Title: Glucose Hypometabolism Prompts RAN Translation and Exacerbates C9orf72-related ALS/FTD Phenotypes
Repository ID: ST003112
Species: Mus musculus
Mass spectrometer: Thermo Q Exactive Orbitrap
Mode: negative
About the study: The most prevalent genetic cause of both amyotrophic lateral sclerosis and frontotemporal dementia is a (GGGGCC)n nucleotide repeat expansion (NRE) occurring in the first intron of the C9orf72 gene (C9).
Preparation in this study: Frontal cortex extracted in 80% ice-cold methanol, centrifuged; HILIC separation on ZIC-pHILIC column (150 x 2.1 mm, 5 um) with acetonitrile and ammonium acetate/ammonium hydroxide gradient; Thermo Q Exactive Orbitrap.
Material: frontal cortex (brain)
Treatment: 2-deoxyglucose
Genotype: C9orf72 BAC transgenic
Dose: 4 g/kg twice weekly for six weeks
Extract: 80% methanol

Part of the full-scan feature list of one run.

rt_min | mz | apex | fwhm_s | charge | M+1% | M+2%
11.72 | 203.067 | 2.3e5 | 10 | - | - | -
11.72 | 449.071 | 1.9e5 | 11 | - | - | -
11.72 | 285.073 | 1.7e5 | 8 | - | - | -
11.72 | 247.049 | 1.6e5 | 13 | - | - | -
11.72 | 361.007 | 1.0e5 | 11 | - | - | -
11.72 | 283.030 | 8.7e4 | 17 | - | - | -
11.72 | 136.033 | 7.2e4 | 17 | - | - | -
11.72 | 185.057 | 6.7e4 | 13 | - | - | -
11.72 | 381.031 | 6.0e4 | 20 | - | - | -
11.72 | 116.983 | 5.5e4 | 29 | - | - | -
11.72 | 278.088 | 5.4e4 | 11 | - | - | -
11.72 | 326.907 | 5.0e4 | 12 | - | - | -
11.72 | 329.015 | 4.9e4 | 23 | - | - | -
11.72 | 294.993 | 4.5e4 | 19 | - | - | -
11.72 | 208.018 | 4.1e4 | 23 | - | - | -
11.72 | 465.065 | 4.0e4 | 5 | - | - | -
11.72 | 256.236 | 4.0e4 | 19 | - | - | -
11.72 | 243.018 | 4.0e4 | 20 | - | - | -
11.72 | 179.071 | 3.3e4 | 19 | - | - | -
11.74 | 252.004 | 3.4e5 | 8 | - | - | -
11.74 | 122.025 | 2.9e5 | 12 | - | - | -
11.74 | 317.054 | 1.2e5 | 8 | - | - | -
11.74 | 188.046 | 1.1e5 | 10 | - | - | -
11.74 | 360.016 | 1.1e5 | 6 | - | - | -
11.74 | 305.995 | 8.5e4 | 18 | - | - | -
11.74 | 259.093 | 6.8e4 | 10 | - | - | -
11.74 | 154.051 | 6.5e4 | 25 | - | - | -
11.74 | 187.988 | 5.8e4 | 8 | - | - | -
11.74 | 155.071 | 5.5e4 | 16 | - | - | -
11.74 | 230.022 | 5.0e4 | 8 | - | - | -
11.74 | 415.005 | 4.9e4 | 7 | - | - | -
11.74 | 463.049 | 4.6e4 | 8 | - | - | -
11.74 | 295.060 | 3.8e4 | 10 | - | - | -
11.74 | 216.830 | 3.5e4 | 17 | - | - | -
11.74 | 169.051 | 3.2e4 | 16 | - | - | -
11.76 | 115.040 | 3.3e5 | 134 | - | - | -
11.76 | 357.104 | 1.7e5 | 12 | - | - | -
11.76 | 295.031 | 1.5e5 | 10 | - | - | -
11.76 | 155.035 | 5.8e4 | 15 | - | - | -
11.76 | 313.004 | 5.7e4 | 16 | - | - | -
11.76 | 139.007 | 4.6e4 | 16 | - | - | -
11.76 | 383.973 | 3.6e4 | 8 | - | - | -
11.76 | 203.056 | 3.1e4 | 26 | - | - | -
11.76 | 119.038 | 3.0e4 | 5 | - | - | -
11.76 | 272.023 | 2.9e4 | 8 | - | - | -
11.78 | 170.046 | 3.2e5 | 12 | - | - | -
11.78 | 364.089 | 3.0e5 | 8 | 1 | 17 | -
11.78 | 380.083 | 2.0e5 | 10 | 1 | 16 | -
11.78 | 140.006 | 1.6e5 | 6 | - | - | -
11.78 | 170.997 | 1.5e5 | 28 | - | - | -
11.78 | 179.014 | 7.2e4 | 25 | - | - | -
11.78 | 217.083 | 6.9e4 | 13 | - | - | -
11.78 | 247.094 | 6.0e4 | 8 | - | - | -
11.78 | 130.999 | 5.5e4 | 23 | - | - | -
11.78 | 184.061 | 4.7e4 | 19 | - | - | -
11.78 | 201.040 | 4.7e4 | 17 | - | - | -
11.78 | 126.056 | 4.6e4 | 18 | - | - | -
11.78 | 377.120 | 4.6e4 | 5 | - | - | -
11.78 | 391.021 | 3.9e4 | 19 | - | - | -
11.78 | 171.078 | 3.8e4 | 18 | - | - | -
11.78 | 140.071 | 3.5e4 | 13 | - | - | -
11.78 | 162.041 | 3.4e4 | 12 | - | - | -
11.78 | 180.030 | 3.0e4 | 16 | - | - | -
11.78 | 118.041 | 2.8e4 | 31 | - | - | -
11.80 | 243.062 | 3.3e5 | 11 | 1 | 10 | -
11.80 | 144.066 | 3.0e5 | 14 | - | - | -
11.80 | 142.016 | 2.0e5 | 12 | - | - | -
11.80 | 444.032 | 1.1e5 | 10 | - | - | -
11.80 | 422.050 | 8.3e4 | 9 | - | - | -
11.80 | 189.053 | 7.0e4 | 10 | - | - | -
11.80 | 233.041 | 6.9e4 | 13 | - | - | -
11.80 | 219.978 | 6.8e4 | 10 | - | - | -
11.80 | 340.997 | 6.7e4 | 6 | - | - | -
11.80 | 447.095 | 6.3e4 | 12 | - | - | -
11.80 | 205.071 | 5.4e4 | 24 | - | - | -
11.80 | 242.052 | 5.4e4 | 7 | - | - | -
11.80 | 563.069 | 5.0e4 | 6 | - | - | -
11.80 | 398.094 | 4.1e4 | 10 | - | - | -
11.80 | 234.158 | 3.7e4 | 32 | - | - | -
11.82 | 141.009 | 1.1e5 | 11 | - | - | -
11.82 | 212.075 | 6.9e4 | 34 | - | - | -
11.82 | 308.099 | 6.5e4 | 17 | - | - | -
11.82 | 218.030 | 6.1e4 | 22 | - | - | -
11.82 | 337.078 | 5.6e4 | 10 | - | - | -
11.82 | 175.988 | 5.1e4 | 7 | - | - | -
11.82 | 87.045 | 4.4e4 | 39 | - | - | -
11.82 | 110.036 | 4.0e4 | 18 | - | - | -
11.82 | 150.002 | 3.7e4 | 23 | - | - | -
11.82 | 173.118 | 3.4e4 | 11 | - | - | -
11.82 | 178.051 | 3.3e4 | 22 | - | - | -
11.82 | 138.031 | 3.1e4 | 15 | - | - | -
11.82 | 172.025 | 3.0e4 | 9 | - | - | -
11.82 | 147.024 | 2.9e4 | 5 | - | - | -
11.84 | 275.125 | 2.4e5 | 10 | - | - | -
11.84 | 217.989 | 1.9e5 | 12 | - | - | -
11.84 | 560.080 | 6.1e4 | 10 | - | - | -
11.84 | 237.989 | 5.0e4 | 11 | - | - | -
11.84 | 378.109 | 4.7e4 | 7 | - | - | -
11.84 | 189.040 | 4.5e4 | 19 | - | - | -
11.84 | 298.001 | 4.3e4 | 9 | - | - | -
11.84 | 150.056 | 4.2e4 | 19 | - | - | -
11.84 | 134.865 | 4.0e4 | 12 | - | - | -
11.84 | 171.030 | 3.5e4 | 12 | - | - | -
11.84 | 115.051 | 3.2e4 | 23 | - | - | -
11.84 | 88.012 | 3.1e4 | 11 | - | - | -
11.84 | 131.023 | 3.1e4 | 13 | - | - | -
11.84 | 152.072 | 2.9e4 | 6 | - | - | -
11.84 | 119.001 | 2.7e4 | 13 | - | - | -
11.84 | 148.040 | 2.6e4 | 10 | - | - | -
11.86 | 258.038 | 2.5e5 | 9 | - | - | -
11.86 | 99.045 | 1.3e5 | 11 | - | - | -
11.86 | 266.088 | 1.2e5 | 11 | - | - | -
11.86 | 260.089 | 1.1e5 | 11 | - | - | -
11.86 | 123.009 | 1.1e5 | 25 | - | - | -
11.86 | 401.057 | 9.0e4 | 20 | - | - | -
11.86 | 353.073 | 8.0e4 | 9 | - | - | -
11.86 | 265.019 | 6.0e4 | 10 | - | - | -
11.86 | 158.127 | 4.4e4 | 10 | - | - | -
11.86 | 441.068 | 3.8e4 | 11 | - | - | -
11.86 | 99.020 | 3.8e4 | 24 | - | - | -
11.86 | 137.987 | 3.7e4 | 12 | - | - | -
11.86 | 169.098 | 3.5e4 | 16 | - | - | -
11.86 | 144.111 | 3.3e4 | 11 | - | - | -
11.86 | 103.957 | 3.2e4 | 10 | - | - | -
11.86 | 172.061 | 3.1e4 | 11 | - | - | -
11.86 | 241.217 | 2.9e4 | 15 | - | - | -
11.86 | 204.999 | 2.8e4 | 9 | - | - | -
11.86 | 100.986 | 2.6e4 | 10 | - | - | -
11.88 | 99.006 | 2.2e5 | 37 | - | - | -
11.88 | 172.958 | 2.0e5 | 17 | - | - | -
11.88 | 360.070 | 8.2e4 | 5 | - | - | -
11.88 | 372.971 | 7.6e4 | 11 | - | - | -
11.88 | 347.038 | 7.1e4 | 5 | - | - | -
11.88 | 194.906 | 6.6e4 | 16 | - | - | -
11.88 | 183.008 | 5.1e4 | 9 | - | - | -
11.88 | 273.073 | 3.1e4 | 6 | - | - | -
11.88 | 134.025 | 3.1e4 | 16 | - | - | -
11.88 | 138.980 | 3.0e4 | 6 | - | - | -
11.88 | 209.009 | 2.7e4 | 12 | - | - | -
11.88 | 310.024 | 2.6e4 | 5 | - | - | -
11.88 | 219.175 | 2.6e4 | 9 | - | - | -
11.90 | 200.056 | 2.6e5 | 11 | - | - | -
11.90 | 125.900 | 2.0e5 | 12 | - | - | -
11.90 | 363.033 | 1.9e5 | 7 | - | - | -
11.90 | 306.989 | 1.6e5 | 7 | - | - | -
11.90 | 421.039 | 1.4e5 | 6 | - | - | -
11.90 | 304.044 | 1.3e5 | 6 | - | - | -
11.90 | 248.984 | 1.1e5 | 6 | - | - | -
11.90 | 152.035 | 1.0e5 | 193 | - | - | -
11.90 | 343.995 | 9.7e4 | 11 | - | - | -
11.90 | 362.049 | 9.5e4 | 6 | - | - | -
11.90 | 312.025 | 9.4e4 | 9 | - | - | -
11.90 | 536.095 | 8.5e4 | 9 | - | - | -
11.90 | 333.059 | 8.1e4 | 6 | - | - | -
11.90 | 390.981 | 7.8e4 | 16 | - | - | -
11.90 | 270.968 | 7.8e4 | 5 | - | - | -
11.90 | 326.961 | 7.0e4 | 5 | - | - | -
11.90 | 384.966 | 7.0e4 | 5 | - | - | -
11.90 | 405.044 | 6.4e4 | 6 | - | - | -
11.90 | 132.868 | 5.8e4 | 17 | - | - | -
11.90 | 232.979 | 5.6e4 | 24 | - | - | -
11.90 | 301.052 | 5.2e4 | 16 | - | - | -
11.90 | 237.124 | 4.4e4 | 16 | - | - | -
11.90 | 533.032 | 3.6e4 | 6 | - | - | -
11.90 | 150.020 | 2.9e4 | 6 | - | - | -
11.92 | 281.045 | 3.0e5 | 9 | - | - | -
11.92 | 211.001 | 2.4e5 | 10 | - | - | -
11.92 | 401.025 | 2.4e5 | 6 | - | - | -
11.92 | 392.013 | 8.8e4 | 10 | - | - | -
11.92 | 381.044 | 8.8e4 | 6 | - | - | -
11.92 | 343.020 | 7.4e4 | 5 | - | - | -
11.92 | 439.049 | 6.8e4 | 6 | - | - | -
11.92 | 384.048 | 3.3e4 | 7 | - | - | -
11.92 | 139.040 | 3.3e4 | 15 | - | - | -
11.92 | 127.076 | 3.0e4 | 11 | - | - | -
11.94 | 459.031 | 3.3e5 | 7 | 1 | 16 | -
11.94 | 350.073 | 2.2e5 | 16 | - | - | -
11.94 | 221.025 | 1.2e5 | 37 | - | - | -
11.94 | 311.015 | 1.1e5 | 9 | - | - | -
11.94 | 117.056 | 7.0e4 | 32 | - | - | -
11.94 | 201.025 | 5.1e4 | 25 | - | - | -
11.94 | 332.986 | 4.5e4 | 6 | - | - | -
11.96 | 127.004 | 1.2e5 | 15 | - | - | -
11.96 | 350.055 | 1.0e5 | 9 | - | - | -
11.96 | 473.046 | 6.7e4 | 7 | - | - | -
11.96 | 154.087 | 5.4e4 | 23 | - | - | -
11.96 | 157.006 | 3.0e4 | 13 | - | - | -
11.98 | 221.060 | 3.3e5 | 13 | - | - | -
11.98 | 725.236 | 6.4e4 | 12 | - | - | -
12.00 | 426.042 | 1.8e5 | 6 | - | - | -
12.00 | 253.050 | 1.6e5 | 8 | - | - | -
12.00 | 840.263 | 5.9e4 | 7 | - | - | -
12.02 | 174.016 | 3.3e5 | 17 | - | - | -
12.02 | 125.900 | 1.9e5 | 7 | - | - | -
12.02 | 315.060 | 8.1e4 | 7 | - | - | -
12.04 | 71.014 | 2.5e5 | 5 | - | - | -
12.04 | 157.014 | 1.4e5 | 7 | - | - | -
12.04 | 136.040 | 1.3e5 | 35 | - | - | -
12.06 | 173.791 | 1.7e5 | 11 | - | - | -
12.08 | 272.009 | 1.7e5 | 16 | - | - | -
12.08 | 562.084 | 1.1e5 | 7 | - | - | -
12.08 | 228.028 | 1.1e5 | 8 | - | - | -
12.08 | 154.999 | 7.0e4 | 12 | - | - | -
12.10 | 273.966 | 1.6e5 | 17 | - | - | -
12.10 | 427.066 | 1.3e5 | 8 | - | - | -
12.10 | 387.045 | 1.3e5 | 13 | - | - | -
12.10 | 166.051 | 1.1e5 | 34 | - | - | -
12.12 | 498.076 | 3.0e5 | 12 | - | - | -
12.12 | 196.023 | 2.1e5 | 18 | - | - | -
12.12 | 70.030 | 1.5e5 | 12 | - | - | -
12.12 | 324.032 | 1.4e5 | 12 | - | - | -
12.12 | 96.993 | 1.1e5 | 11 | - | - | -
12.12 | 163.040 | 6.3e4 | 23 | - | - | -
12.12 | 72.009 | 2.9e4 | 19 | - | - | -
12.14 | 122.025 | 2.9e5 | 16 | - | - | -
12.14 | 71.014 | 2.4e5 | 8 | - | - | -
12.14 | 126.020 | 1.3e5 | 115 | - | - | -
12.14 | 568.101 | 1.0e5 | 14 | - | - | -
12.14 | 179.034 | 1.0e5 | 17 | - | - | -
12.14 | 164.035 | 8.3e4 | 26 | - | - | -
12.14 | 159.067 | 8.0e4 | 8 | - | - | -
12.14 | 164.071 | 7.7e4 | 19 | - | - | -
12.14 | 351.094 | 7.3e4 | 14 | - | - | -
12.16 | 130.045 | 8.6e4 | 17 | - | - | -
12.16 | 156.005 | 7.6e4 | 22 | - | - | -
12.16 | 83.014 | 3.7e4 | 21 | - | - | -
12.18 | 142.051 | 1.7e5 | 220 | - | - | -
12.18 | 174.011 | 1.6e5 | 18 | - | - | -
12.18 | 113.044 | 1.1e5 | 13 | - | - | -
12.18 | 273.038 | 8.4e4 | 7 | - | - | -
12.18 | 147.020 | 8.4e4 | 16 | - | - | -
12.20 | 499.080 | 6.1e4 | 8 | - | - | -
12.20 | 153.056 | 3.4e4 | 25 | - | - | -
12.22 | 135.971 | 1.6e5 | 69 | - | - | -
12.22 | 96.009 | 8.2e4 | 40 | - | - | -
12.22 | 153.019 | 6.0e4 | 32 | - | - | -
12.24 | 156.998 | 1.0e5 | 20 | - | - | -
12.24 | 231.098 | 8.7e4 | 11 | - | - | -
12.24 | 182.046 | 6.4e4 | 43 | - | - | -
12.24 | 96.987 | 4.3e4 | 6 | - | - | -
12.26 | 154.015 | 2.0e5 | 29 | - | - | -
12.26 | 613.140 | 1.3e5 | 12 | - | - | -
12.26 | 221.025 | 7.4e4 | 17 | - | - | -
12.26 | 141.030 | 7.1e4 | 324 | - | - | -
12.26 | 260.089 | 7.0e4 | 14 | - | - | -
12.26 | 623.052 | 6.4e4 | 10 | - | - | -
12.26 | 149.024 | 5.2e4 | 62 | - | - | -
12.26 | 366.021 | 4.6e4 | 7 | - | - | -
12.26 | 157.006 | 4.4e4 | 10 | - | - | -
12.26 | 234.158 | 4.2e4 | 5 | - | - | -
12.28 | 239.034 | 1.7e5 | 11 | - | - | -
12.28 | 233.030 | 7.8e4 | 53 | - | - | -
12.28 | 170.046 | 5.9e4 | 318 | - | - | -
12.28 | 138.056 | 4.9e4 | 320 | - | - | -
12.28 | 260.023 | 4.7e4 | 10 | - | - | -
12.28 | 242.080 | 4.7e4 | 11 | - | - | -
12.28 | 642.083 | 4.6e4 | 7 | - | - | -
12.28 | 161.035 | 3.7e4 | 7 | - | - | -
12.30 | 338.989 | 1.7e5 | 9 | - | - | -
12.30 | 246.968 | 1.1e5 | 10 | - | - | -
12.30 | 324.945 | 7.0e4 | 10 | - | - | -
12.30 | 187.025 | 6.7e4 | 9 | - | - | -
12.30 | 215.993 | 5.2e4 | 9 | - | - | -
12.30 | 362.049 | 4.9e4 | 7 | - | - | -
12.30 | 132.982 | 4.7e4 | 17 | - | - | -
12.30 | 179.045 | 4.4e4 | 22 | - | - | -
12.30 | 258.038 | 4.2e4 | 7 | - | - | -
12.30 | 261.038 | 3.8e4 | 6 | - | - | -
12.30 | 303.049 | 3.0e4 | 6 | - | - | -
12.32 | 302.533 | 2.9e5 | 15 | 2 | 20 | -
12.32 | 379.028 | 1.4e5 | 10 | - | - | -
12.32 | 85.029 | 9.5e4 | 44 | - | - | -
12.32 | 200.056 | 7.7e4 | 16 | - | - | -
12.32 | 261.073 | 5.0e4 | 7 | - | - | -
12.32 | 212.835 | 4.2e4 | 14 | - | - | -
12.32 | 91.029 | 4.0e4 | 30 | - | - | -
12.32 | 228.957 | 3.7e4 | 7 | - | - | -
12.32 | 199.134 | 3.6e4 | 11 | - | - | -
12.32 | 803.104 | 3.5e4 | 5 | - | - | -
12.32 | 213.150 | 3.2e4 | 17 | - | - | -
12.34 | 384.078 | 2.1e5 | 20 | 1 | 14 | -
12.34 | 522.088 | 1.6e5 | 9 | 1 | 20 | -
12.34 | 171.139 | 1.2e5 | 324 | - | - | -
12.34 | 174.992 | 1.0e5 | 18 | - | - | -
12.34 | 618.085 | 8.4e4 | 12 | 1 | 26 | -
12.34 | 628.056 | 7.5e4 | 7 | - | - | -
12.34 | 390.981 | 5.8e4 | 6 | - | - | -
12.34 | 166.054 | 5.0e4 | 21 | - | - | -
12.34 | 372.970 | 4.6e4 | 6 | - | - | -
12.34 | 237.124 | 4.3e4 | 12 | - | - | -
12.34 | 149.945 | 4.3e4 | 22 | - | - | -
12.34 | 233.078 | 4.3e4 | 7 | - | - | -
12.34 | 99.045 | 4.1e4 | 17 | - | - | -
12.34 | 793.100 | 3.4e4 | 5 | - | - | -
12.34 | 218.006 | 2.8e4 | 7 | - | - | -
12.36 | 361.018 | 1.9e5 | 11 | - | - | -
12.36 | 192.023 | 1.8e5 | 26 | 1 | 19 | -
12.36 | 231.027 | 7.3e4 | 10 | - | - | -
12.36 | 401.057 | 6.4e4 | 9 | - | - | -
12.36 | 383.047 | 5.3e4 | 9 | - | - | -
12.36 | 544.069 | 5.0e4 | 7 | - | - | -
12.36 | 419.068 | 4.4e4 | 6 | - | - | -
12.36 | 99.020 | 4.4e4 | 56 | - | - | -
12.36 | 194.906 | 4.4e4 | 6 | - | - | -
12.36 | 409.043 | 4.3e4 | 9 | - | - | -
12.36 | 186.040 | 4.3e4 | 11 | - | - | -
12.36 | 166.014 | 3.8e4 | 19 | - | - | -
12.36 | 504.077 | 3.0e4 | 9 | - | - | -
12.36 | 100.986 | 2.9e4 | 5 | - | - | -
12.36 | 110.036 | 2.8e4 | 16 | - | - | -
12.36 | 157.014 | 2.8e4 | 9 | - | - | -
12.38 | 665.215 | 1.1e5 | 11 | 1 | 29 | -
12.38 | 369.022 | 1.1e5 | 6 | - | - | -
12.38 | 695.087 | 7.6e4 | 9 | - | - | -
12.38 | 210.033 | 7.5e4 | 14 | - | - | -
12.38 | 159.103 | 4.4e4 | 24 | - | - | -
12.38 | 189.040 | 4.0e4 | 11 | - | - | -
12.38 | 205.071 | 3.8e4 | 20 | - | - | -
12.38 | 377.012 | 3.6e4 | 6 | - | - | -
12.38 | 517.038 | 3.6e4 | 7 | - | - | -
12.38 | 268.916 | 3.1e4 | 7 | - | - | -
12.38 | 306.989 | 3.0e4 | 6 | - | - | -
12.38 | 185.155 | 2.9e4 | 19 | - | - | -
12.38 | 247.039 | 2.9e4 | 6 | - | - | -
12.38 | 281.045 | 2.7e4 | 10 | - | - | -
12.38 | 183.102 | 2.6e4 | 7 | - | - | -
12.40 | 404.060 | 3.3e5 | 7 | 1 | 11 | -
12.40 | 98.967 | 1.1e5 | 21 | - | - | -
12.40 | 399.010 | 1.1e5 | 7 | - | - | -
12.40 | 421.039 | 9.7e4 | 6 | - | - | -
12.40 | 439.049 | 8.0e4 | 6 | - | - | -
12.40 | 159.030 | 6.7e4 | 26 | - | - | -
12.40 | 253.039 | 5.9e4 | 6 | - | - | -
12.40 | 725.236 | 5.0e4 | 10 | - | - | -
12.40 | 203.067 | 3.5e4 | 11 | - | - | -
12.40 | 181.062 | 3.0e4 | 12 | - | - | -
12.40 | 249.149 | 2.8e4 | 11 | - | - | -
12.43 | 125.900 | 1.4e5 | 16 | - | - | -
12.43 | 459.031 | 7.8e4 | 6 | - | - | -
12.43 | 303.018 | 7.2e4 | 10 | - | - | -
12.43 | 549.113 | 6.0e4 | 7 | - | - | -
12.43 | 577.059 | 5.1e4 | 7 | - | - | -
12.43 | 704.051 | 3.9e4 | 7 | - | - | -
12.43 | 204.051 | 3.7e4 | 11 | - | - | -
12.43 | 437.033 | 3.5e4 | 5 | - | - | -
12.43 | 169.051 | 2.9e4 | 16 | - | - | -
12.43 | 133.052 | 2.6e4 | 9 | - | - | -
12.45 | 402.995 | 2.3e5 | 6 | - | - | -
12.45 | 364.944 | 9.4e4 | 6 | - | - | -
12.45 | 156.066 | 8.0e4 | 320 | - | - | -
12.45 | 202.036 | 7.3e4 | 10 | - | - | -
12.45 | 141.019 | 6.6e4 | 19 | - | - | -
12.45 | 253.050 | 6.2e4 | 7 | - | - | -
12.45 | 131.091 | 6.2e4 | 315 | - | - | -
12.45 | 184.001 | 4.8e4 | 12 | - | - | -
12.45 | 141.056 | 4.0e4 | 326 | - | - | -
12.45 | 421.005 | 3.8e4 | 7 | - | - | -
12.45 | 123.045 | 2.7e4 | 15 | - | - | -
12.47 | 369.994 | 1.8e5 | 10 | - | - | -
12.47 | 237.989 | 1.6e5 | 15 | - | - | -
12.47 | 542.993 | 1.6e5 | 9 | - | - | -
12.47 | 523.998 | 8.4e4 | 7 | - | - | -
12.47 | 199.170 | 6.2e4 | 291 | - | - | -
12.47 | 281.979 | 4.9e4 | 6 | - | - | -
12.47 | 334.975 | 4.4e4 | 14 | - | - | -
12.47 | 152.072 | 3.7e4 | 17 | - | - | -
12.49 | 193.035 | 3.1e5 | 20 | 1 | 5 | -
12.49 | 113.024 | 1.8e5 | 328 | - | - | -
12.49 | 242.047 | 1.4e5 | 11 | - | - | -
12.49 | 163.025 | 1.2e5 | 51 | - | - | -
12.49 | 176.927 | 9.9e4 | 6 | - | - | -
12.49 | 254.959 | 9.1e4 | 24 | - | - | -
12.49 | 194.932 | 7.1e4 | 11 | - | - | -
12.49 | 386.973 | 7.1e4 | 10 | - | - | -
12.49 | 251.023 | 7.0e4 | 19 | - | - | -
12.49 | 640.970 | 4.9e4 | 9 | - | - | -
12.49 | 234.914 | 4.0e4 | 14 | - | - | -
12.49 | 254.034 | 4.0e4 | 9 | - | - | -
12.49 | 150.002 | 4.0e4 | 19 | - | - | -
12.51 | 198.918 | 1.3e5 | 18 | - | - | -
12.51 | 322.000 | 1.3e5 | 10 | - | - | -
12.51 | 304.991 | 1.1e5 | 27 | - | - | -
12.51 | 127.004 | 1.0e5 | 38 | - | - | -
12.51 | 684.831 | 7.1e4 | 11 | - | - | -
12.51 | 189.004 | 6.9e4 | 10 | - | - | -
12.51 | 116.983 | 6.5e4 | 47 | - | - | -
12.51 | 138.980 | 4.8e4 | 12 | - | - | -
12.51 | 194.574 | 4.4e4 | 10 | - | - | -
12.51 | 195.322 | 3.4e4 | 7 | - | - | -
12.51 | 255.913 | 3.4e4 | 6 | - | - | -
12.51 | 213.186 | 3.1e4 | 43 | - | - | -
12.51 | 135.050 | 2.6e4 | 9 | - | - | -
12.53 | 96.994 | 2.6e5 | 10 | - | - | -
12.53 | 134.943 | 1.9e5 | 15 | - | - | -
12.53 | 158.925 | 1.8e5 | 13 | - | - | -
12.53 | 586.854 | 1.8e5 | 14 | - | - | -
12.53 | 510.859 | 1.3e5 | 24 | - | - | -
12.53 | 140.977 | 1.0e5 | 18 | - | - | -
12.53 | 496.863 | 8.9e4 | 14 | - | - | -
12.53 | 448.911 | 8.7e4 | 11 | - | - | -
